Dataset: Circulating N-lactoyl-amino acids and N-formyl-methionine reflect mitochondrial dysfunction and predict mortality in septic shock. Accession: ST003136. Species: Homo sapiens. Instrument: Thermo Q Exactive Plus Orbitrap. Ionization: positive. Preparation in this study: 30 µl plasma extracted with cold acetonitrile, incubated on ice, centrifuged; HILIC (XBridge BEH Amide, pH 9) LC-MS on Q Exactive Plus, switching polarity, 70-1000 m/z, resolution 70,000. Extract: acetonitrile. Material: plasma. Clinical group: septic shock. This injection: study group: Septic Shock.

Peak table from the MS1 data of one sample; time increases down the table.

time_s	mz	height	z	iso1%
287	349.073	2.3e5	-	-
287	121.065	2.2e5	-	-
287	408.073	2.2e5	-	-
287	246.095	2.2e5	-	-
287	206.028	2.0e5	-	-
287	438.234	1.7e5	-	-
287	243.984	1.6e5	-	-
287	107.049	1.5e5	-	-
287	168.063	1.4e5	-	-
287	148.047	1.2e5	-	-
287	279.157	1.2e5	-	-
287	137.060	1.1e5	-	-
287	306.129	8.9e4	-	-
287	116.107	8.6e4	-	-
287	237.087	7.7e4	-	-
287	141.041	7.1e4	-	-
287	370.051	6.9e4	-	-
287	507.161	6.3e4	-	-
287	176.111	4.3e4	-	-
287	72.044	4.1e4	-	-
289	148.097	8.3e5	-	-
289	348.069	5.0e5	-	-
289	104.103	3.9e5	-	-
289	196.023	3.7e5	-	-
289	160.037	2.0e5	-	-
289	577.087	1.9e5	-	-
289	90.091	1.1e5	-	-
289	255.134	6.9e4	-	-
289	104.072	6.7e4	-	-
289	189.123	5.1e4	-	-
290	103.087	8.6e5	-	-
290	721.144	7.2e5	-	-
290	196.108	4.6e5	-	-
290	555.106	1.8e5	-	-
290	182.091	1.7e5	-	-
290	388.040	1.3e5	-	-
290	435.252	1.2e5	-	-
290	125.071	1.2e5	-	-
290	139.052	1.0e5	-	-
290	223.966	9.4e4	-	-
290	213.085	8.2e4	-	-
290	219.098	8.2e4	-	-
290	224.113	7.9e4	-	-
290	758.569	4.6e4	-	-
291	119.016	8.6e5	-	-
291	699.162	5.9e5	-	-
291	175.071	4.8e5	-	-
291	172.133	4.5e5	-	-
291	387.150	4.2e5	-	-
291	260.070	3.9e5	-	-
291	670.298	3.7e5	1	46
291	404.617	2.4e5	2	35
291	449.176	2.1e5	-	-
291	262.086	2.0e5	-	-
291	463.137	2.0e5	-	-
291	136.043	2.0e5	-	-
291	147.076	1.9e5	-	-
291	765.334	1.9e5	-	-
291	187.108	1.7e5	-	-
291	459.197	1.6e5	-	-
291	194.102	1.3e5	-	-
291	134.060	1.1e5	-	-
291	157.061	1.1e5	-	-
291	477.154	1.0e5	-	-
291	512.137	1.0e5	-	-
291	286.085	1.0e5	-	-
291	252.098	1.0e5	-	-
291	430.144	9.6e4	-	-
291	101.071	7.7e4	-	-
291	388.135	6.2e4	-	-
291	374.253	5.7e4	-	-
291	205.097	5.6e4	-	-
291	477.213	4.5e4	-	-
292	141.066	9.8e5	-	-
292	110.060	8.4e5	-	-
292	497.081	5.8e5	1	19
292	201.984	5.4e5	-	-
292	372.140	5.2e5	-	-
292	373.160	4.7e5	-	-
292	159.113	3.2e5	-	-
292	118.100	2.4e5	-	-
292	188.103	2.1e5	-	-
292	600.114	1.9e5	-	-
292	319.063	1.4e5	-	-
292	622.096	1.4e5	-	-
292	191.103	1.2e5	-	-
292	98.071	1.0e5	-	-
292	222.097	8.3e4	-	-
292	96.081	7.1e4	-	-
292	113.060	6.7e4	-	-
292	186.076	6.7e4	-	-
292	408.180	6.0e4	-	-
292	136.062	5.1e4	-	-
293	453.117	1.1e6	1	17
293	160.097	5.5e5	-	-
293	725.129	3.0e5	-	-
293	120.102	2.2e5	-	-
293	155.082	2.0e5	-	-
293	118.068	1.6e5	-	-
293	73.078	1.4e5	-	-
293	222.079	1.2e5	-	-
293	100.039	5.1e4	-	-
293	225.207	4.3e4	-	-
294	118.091	1.2e6	-	-
294	523.167	8.6e5	-	-
294	319.107	6.7e5	1	14
294	104.082	5.7e5	-	-
294	121.040	5.6e5	-	-
294	773.077	5.3e5	-	-
294	130.050	5.3e5	-	-
294	158.081	4.8e5	-	-
294	493.130	3.7e5	-	-
294	108.011	3.5e5	-	-
294	188.128	3.3e5	-	-
294	167.049	3.2e5	-	-
294	129.066	3.1e5	-	-
294	315.105	2.8e5	-	-
294	98.035	2.3e5	-	-
294	511.264	2.0e5	-	-
294	127.021	2.0e5	-	-
294	260.161	1.9e5	-	-
294	850.142	1.7e5	-	-
294	218.092	1.5e5	-	-
294	747.110	1.4e5	-	-
294	975.158	1.2e5	-	-
294	872.124	1.2e5	-	-
294	245.150	1.1e5	-	-
294	337.143	1.1e5	-	-
294	268.075	1.1e5	-	-
294	275.081	1.0e5	-	-
294	293.136	9.2e4	-	-
294	188.092	7.7e4	-	-
294	176.092	7.2e4	-	-
294	263.631	7.0e4	-	-
294	174.033	6.3e4	-	-
294	89.071	5.0e4	-	-
294	279.134	4.9e4	-	-
296	171.076	1.1e6	1	7
296	85.028	8.9e5	-	-
296	338.153	7.8e5	1	18
296	523.048	7.7e5	1	17
296	398.033	7.4e5	-	-
296	251.037	6.3e5	-	-
296	255.634	6.1e5	-	-
296	218.059	3.8e5	-	-
296	273.018	3.3e5	-	-
296	218.054	3.1e5	-	-
296	315.127	2.7e5	-	-
296	795.059	2.2e5	-	-
296	143.049	2.1e5	-	-
296	260.083	1.9e5	-	-
296	407.076	1.9e5	-	-
296	115.061	1.8e5	-	-
296	215.096	1.6e5	-	-
296	545.030	1.5e5	-	-
296	99.067	1.5e5	-	-
296	201.033	1.1e5	-	-
296	127.019	9.1e4	-	-
297	196.023	8.4e5	-	-
297	316.136	4.6e5	-	-
297	102.091	4.2e5	-	-
297	420.015	3.2e5	-	-
297	114.055	2.6e5	-	-
297	294.155	2.5e5	-	-
297	204.102	2.5e5	-	-
297	475.064	2.3e5	-	-
297	441.997	1.5e5	-	-
297	163.978	1.5e5	-	-
297	322.157	1.5e5	-	-
297	360.112	1.2e5	-	-
297	174.112	9.8e4	-	-
297	300.175	9.2e4	-	-
297	76.076	8.1e4	-	-
297	115.050	7.6e4	-	-
298	145.049	6.0e5	-	-
298	154.047	2.6e5	-	-
298	162.050	2.0e5	-	-
298	180.102	1.7e5	-	-
298	644.078	1.2e5	-	-
299	206.136	3.3e5	-	-
299	100.112	3.2e5	-	-
299	104.992	3.1e5	-	-
299	185.960	2.4e5	-	-
299	350.049	2.4e5	-	-
299	242.079	2.4e5	-	-
299	220.004	1.6e5	-	-
299	202.541	1.5e5	-	-
299	117.067	1.3e5	-	-
299	210.160	1.1e5	-	-
299	170.042	9.3e4	-	-
299	497.046	6.0e4	-	-
299	337.109	5.8e4	-	-
300	146.081	1.2e6	-	-
300	160.034	5.8e5	-	-
300	228.010	1.9e5	-	-
300	316.982	1.8e5	-	-
300	221.076	1.6e5	-	-
300	519.063	1.5e5	-	-
300	181.046	7.3e4	-	-
300	113.071	5.9e4	-	-
